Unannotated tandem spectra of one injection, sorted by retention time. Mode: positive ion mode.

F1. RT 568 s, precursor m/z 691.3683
571.4174 (5), 688.4660 (3), 691.3677 (100)

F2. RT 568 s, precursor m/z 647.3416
527.3903 (6), 647.3420 (100)

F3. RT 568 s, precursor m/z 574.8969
133.0854 (88), 166.0894 (50), 177.1124 (52), 188.1039 (69), 221.1376 (54), 289.1639 (54), 333.1904 (50), 419.2250 (50), 525.2739 (58), 573.3958 (100)

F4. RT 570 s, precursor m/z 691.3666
571.4178 (3), 691.3660 (100)

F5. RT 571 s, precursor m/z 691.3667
571.4216 (2), 572.4178 (3), 691.3659 (100)

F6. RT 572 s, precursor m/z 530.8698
133.0857 (72), 144.0776 (48), 166.0939 (41), 177.1129 (100), 377.2159 (44), 525.2898 (38), 529.3279 (33)

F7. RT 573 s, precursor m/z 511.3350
144.0800 (6), 166.0889 (4), 177.1097 (6), 221.1364 (4), 289.1666 (4), 333.1889 (7), 377.2115 (5), 511.3334 (100)

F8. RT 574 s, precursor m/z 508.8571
133.0868 (45), 144.0788 (100), 166.0881 (35), 177.1119 (74), 333.1840 (32), 377.2109 (53), 507.2679 (31)

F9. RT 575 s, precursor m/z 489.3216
133.0852 (8), 177.1117 (9), 221.1370 (5), 333.1869 (5), 377.2195 (3), 481.2618 (5), 489.3214 (100)

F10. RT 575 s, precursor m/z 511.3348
133.0855 (11), 144.0757 (5), 177.1164 (9), 221.1388 (6), 333.1898 (6), 375.2045 (6), 377.2112 (6), 511.3340 (100)

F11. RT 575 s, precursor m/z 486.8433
130.0472 (45), 133.0858 (100), 144.0765 (44), 148.0601 (32), 177.1124 (43), 221.1400 (31), 333.1923 (42), 481.2574 (30)

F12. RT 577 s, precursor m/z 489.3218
133.0863 (8), 144.0772 (6), 177.1108 (12), 188.0983 (4), 221.1390 (4), 333.1899 (5), 377.2092 (6), 421.2534 (4), 437.2285 (4), 489.3221 (100)

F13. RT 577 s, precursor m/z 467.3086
133.0883 (12), 333.1874 (7), 377.2119 (7), 467.3077 (100)

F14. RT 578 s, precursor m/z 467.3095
133.0864 (17), 144.0777 (8), 289.1622 (9), 333.1933 (12), 467.3091 (100)

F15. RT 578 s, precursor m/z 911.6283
177.1137 (2), 911.6282 (100)

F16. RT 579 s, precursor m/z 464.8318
133.0856 (87), 177.1131 (100), 437.2303 (88)

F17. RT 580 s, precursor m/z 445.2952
133.0868 (15), 445.2946 (100)

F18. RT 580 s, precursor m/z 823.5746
823.5749 (100)

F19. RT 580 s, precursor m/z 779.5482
184.0725 (2), 779.5480 (100)

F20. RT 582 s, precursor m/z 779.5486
184.0732 (1), 779.5475 (100)

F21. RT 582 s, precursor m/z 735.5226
133.0844 (1), 177.1137 (1), 184.0745 (2), 735.5197 (100)

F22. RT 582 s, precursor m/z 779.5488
133.0831 (1), 177.1108 (1), 184.0742 (1), 779.5476 (100)

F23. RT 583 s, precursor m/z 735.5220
177.1123 (2), 184.0722 (2), 650.4244 (2), 735.5204 (100)

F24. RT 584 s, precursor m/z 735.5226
133.0882 (1), 184.0731 (1), 735.5219 (100)

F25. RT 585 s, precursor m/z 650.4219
133.0898 (3), 144.0788 (3), 166.0891 (2), 177.1110 (3), 647.4700 (100), 648.4731 (59), 650.4197 (52)

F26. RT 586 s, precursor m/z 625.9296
133.0861 (100), 144.0770 (46), 166.0905 (25), 177.1134 (66), 221.1369 (23), 289.1625 (27), 623.5178 (30)

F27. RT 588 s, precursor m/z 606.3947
133.0853 (2), 144.0780 (3), 603.4428 (100), 604.4456 (79), 606.3927 (50)

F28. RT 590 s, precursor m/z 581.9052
133.0871 (79), 144.0777 (26), 166.0938 (32), 177.1129 (100), 188.1065 (25), 569.3129 (25)

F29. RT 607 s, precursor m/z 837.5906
184.0755 (4), 837.5892 (100)

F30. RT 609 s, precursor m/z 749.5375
184.0737 (4), 747.5298 (4), 749.5395 (100)

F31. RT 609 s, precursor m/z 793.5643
411.2142 (4), 793.5643 (100)

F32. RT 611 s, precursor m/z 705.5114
705.3840 (5), 705.5120 (100)

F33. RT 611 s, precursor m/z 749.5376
749.4283 (5), 749.5363 (100)

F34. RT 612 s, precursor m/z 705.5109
705.3853 (11), 705.5096 (100)

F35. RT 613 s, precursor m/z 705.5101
704.4868 (4), 705.3805 (7), 705.5116 (100)

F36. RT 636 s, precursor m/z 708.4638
144.0752 (7), 177.1170 (4), 708.4604 (100)

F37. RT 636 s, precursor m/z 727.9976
133.0877 (74), 144.0779 (100), 166.0922 (86), 177.1134 (49)

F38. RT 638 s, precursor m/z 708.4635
133.0866 (8), 144.0764 (17), 166.0894 (5), 177.1120 (9), 188.1007 (5), 210.1188 (7), 708.4621 (100)

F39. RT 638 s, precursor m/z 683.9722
133.0867 (100), 144.0764 (49), 155.0967 (28), 177.1138 (46), 188.1039 (81), 221.1371 (40), 232.1288 (25), 377.2209 (30), 680.4409 (24), 681.4385 (26)

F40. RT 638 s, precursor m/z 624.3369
278.0919 (12), 311.2986 (11), 511.2119 (78), 512.2120 (24), 622.5036 (30), 624.3366 (100)

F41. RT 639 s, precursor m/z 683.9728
133.0851 (100), 144.0782 (74), 166.0903 (77), 177.1111 (53), 188.1039 (57), 221.1380 (66), 377.2169 (35), 421.2439 (35), 680.4475 (51), 681.4431 (46)

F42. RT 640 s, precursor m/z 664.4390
133.0892 (3), 144.0772 (6), 177.1119 (3), 377.2144 (3), 421.2343 (3), 664.4379 (100)

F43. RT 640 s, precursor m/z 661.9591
133.0872 (56), 144.0778 (46), 166.0910 (36), 177.1117 (24), 188.1036 (22), 210.1172 (22), 265.1660 (18), 377.2145 (17), 421.2411 (16), 659.4724 (100)

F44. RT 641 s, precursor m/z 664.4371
133.0847 (3), 144.0780 (6), 166.0907 (3), 177.1131 (6), 188.1032 (3), 333.1855 (3), 377.2184 (3), 421.2385 (3), 661.4784 (3), 664.4358 (100)

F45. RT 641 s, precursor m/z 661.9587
133.0868 (30), 144.0772 (32), 166.0919 (30), 177.1120 (30), 188.1046 (11), 232.1301 (13), 333.1925 (16), 377.2130 (12), 419.2189 (12), 659.4701 (100)

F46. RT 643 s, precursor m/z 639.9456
133.0850 (71), 144.0769 (100), 166.0880 (61), 177.1120 (82), 178.1178 (25), 188.1026 (35), 311.2956 (24), 377.2175 (25), 421.2388 (24), 579.5338 (23)

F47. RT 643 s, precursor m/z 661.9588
133.0864 (41), 144.0783 (36), 166.0888 (35), 177.1123 (43), 188.1013 (24), 377.2154 (20), 421.2403 (18), 659.4709 (100)

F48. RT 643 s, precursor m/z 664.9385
144.0779 (7), 166.0911 (5), 664.9363 (100)

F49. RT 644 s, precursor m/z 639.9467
133.0863 (100), 144.0772 (61), 166.0911 (98), 177.1135 (75), 333.1884 (59), 377.2121 (64), 421.2381 (100), 487.3299 (39), 499.3560 (46), 579.5373 (61)

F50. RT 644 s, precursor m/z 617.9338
133.0862 (44), 144.0774 (29), 166.0891 (24), 177.1132 (28), 255.2331 (15), 283.2650 (19), 333.1902 (18), 441.3549 (18), 613.3371 (14), 615.4443 (100)

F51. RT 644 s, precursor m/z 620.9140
133.0871 (10), 144.0751 (9), 166.0937 (5), 177.1120 (12), 188.1022 (5), 283.2626 (8), 377.2119 (6), 441.3557 (12), 620.9137 (100)

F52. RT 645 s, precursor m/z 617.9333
133.0865 (72), 144.0765 (62), 177.1117 (69), 221.1395 (33), 255.2331 (35), 283.2614 (61), 377.2155 (32), 419.2237 (32), 441.3534 (56), 615.4438 (100)

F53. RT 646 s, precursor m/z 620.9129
144.0770 (9), 177.1107 (5), 283.2640 (5), 377.2223 (5), 441.3518 (19), 442.3605 (7), 485.3794 (18), 486.3813 (6), 613.3284 (5), 620.9113 (100)

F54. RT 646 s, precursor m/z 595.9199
133.0855 (100), 144.0763 (59), 166.0927 (56), 177.1141 (94), 221.1404 (43), 333.1886 (53), 377.2147 (68), 421.2412 (54)

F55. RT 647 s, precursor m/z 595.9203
102.0666 (23), 133.0863 (100), 144.0775 (44), 166.0911 (56), 177.1130 (52), 188.1062 (20), 221.1370 (26), 377.2144 (45)

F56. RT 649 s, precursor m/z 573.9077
133.0858 (100), 144.0776 (93), 166.0901 (46), 177.1136 (91), 221.1383 (33), 333.1891 (30), 377.2102 (48), 421.2382 (34), 569.3102 (48), 571.4158 (89)

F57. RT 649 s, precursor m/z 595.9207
133.0855 (100), 144.0777 (90), 177.1122 (55), 377.2190 (36)

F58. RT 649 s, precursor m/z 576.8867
133.0857 (4), 144.0759 (5), 166.0933 (5), 177.1127 (9), 188.1026 (7), 576.8846 (100)

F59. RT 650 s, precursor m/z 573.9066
133.0858 (100), 144.0771 (54), 177.1129 (52), 188.1050 (30), 333.1861 (37), 377.2147 (57), 421.2441 (29), 571.4148 (30)

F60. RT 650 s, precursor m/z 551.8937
102.0667 (24), 133.0854 (100), 144.0771 (49), 177.1129 (45), 188.1043 (51), 221.1411 (58), 333.1875 (43), 377.2152 (32), 463.2588 (33), 525.2894 (33)

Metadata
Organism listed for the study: Homo sapiens
Instrument: maXis
Sample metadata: material: child mattress dust; health: no asthma
Study: Mattress Dust
